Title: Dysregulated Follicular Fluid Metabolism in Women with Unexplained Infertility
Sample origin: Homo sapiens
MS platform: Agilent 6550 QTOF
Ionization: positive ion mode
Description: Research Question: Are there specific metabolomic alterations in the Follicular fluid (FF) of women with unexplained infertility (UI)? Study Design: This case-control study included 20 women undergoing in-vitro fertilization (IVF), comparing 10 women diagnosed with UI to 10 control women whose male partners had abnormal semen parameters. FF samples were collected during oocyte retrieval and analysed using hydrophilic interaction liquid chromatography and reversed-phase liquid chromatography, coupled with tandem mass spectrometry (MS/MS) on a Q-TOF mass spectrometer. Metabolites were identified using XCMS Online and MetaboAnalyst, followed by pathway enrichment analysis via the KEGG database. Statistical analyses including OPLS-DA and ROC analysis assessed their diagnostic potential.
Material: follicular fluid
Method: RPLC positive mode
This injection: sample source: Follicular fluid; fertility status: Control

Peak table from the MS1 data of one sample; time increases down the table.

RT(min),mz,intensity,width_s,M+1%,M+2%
4.53,377.1712,2.4e3,21,-,-
4.53,313.1596,2.2e3,70,-,-
4.53,404.2228,2.2e3,18,-,-
4.53,135.0428,2.1e3,31,-,-
4.53,178.0391,1.9e3,17,-,-
4.59,429.2277,3.0e4,38,21,5
4.59,194.1152,2.0e4,41,-,-
4.59,340.1921,1.7e4,46,-,-
4.59,139.1096,1.4e4,95,-,-
4.59,335.1632,1.0e4,34,20,-
4.59,227.1256,1.0e4,31,-,-
4.59,474.2844,9.5e3,27,24,-
4.59,276.1765,8.2e3,20,-,-
4.59,274.1616,6.4e3,31,-,-
4.59,197.1146,5.4e3,72,-,-
4.59,343.2172,5.0e3,31,-,-
4.59,207.0967,4.5e3,31,-,-
4.59,249.1072,4.4e3,37,-,-
4.59,192.1013,4.3e3,62,-,-
4.59,201.1210,4.1e3,47,-,-
4.59,243.0815,3.3e3,21,-,-
4.59,291.1907,3.2e3,31,-,-
4.59,276.2128,3.1e3,24,-,-
4.59,185.1141,3.1e3,55,-,-
4.59,257.0955,2.8e3,34,-,-
4.59,237.1071,2.7e3,39,-,-
4.59,257.1367,2.3e3,17,-,-
4.59,252.1771,2.2e3,17,-,-
4.59,113.1055,2.2e3,24,-,-
4.59,114.9825,2.1e3,209,-,-
4.59,351.2808,2.1e3,24,-,-
4.59,151.0367,1.8e3,116,-,-
4.59,329.1941,1.8e3,20,-,-
4.59,147.0438,1.7e3,24,-,-
4.64,270.1646,3.8e4,17,-,-
4.64,213.1439,2.8e4,24,-,-
4.64,303.1660,2.3e4,24,20,-
4.64,171.1467,2.3e4,20,-,-
4.64,223.1502,2.0e4,24,13,-
4.64,204.1677,1.6e4,38,15,-
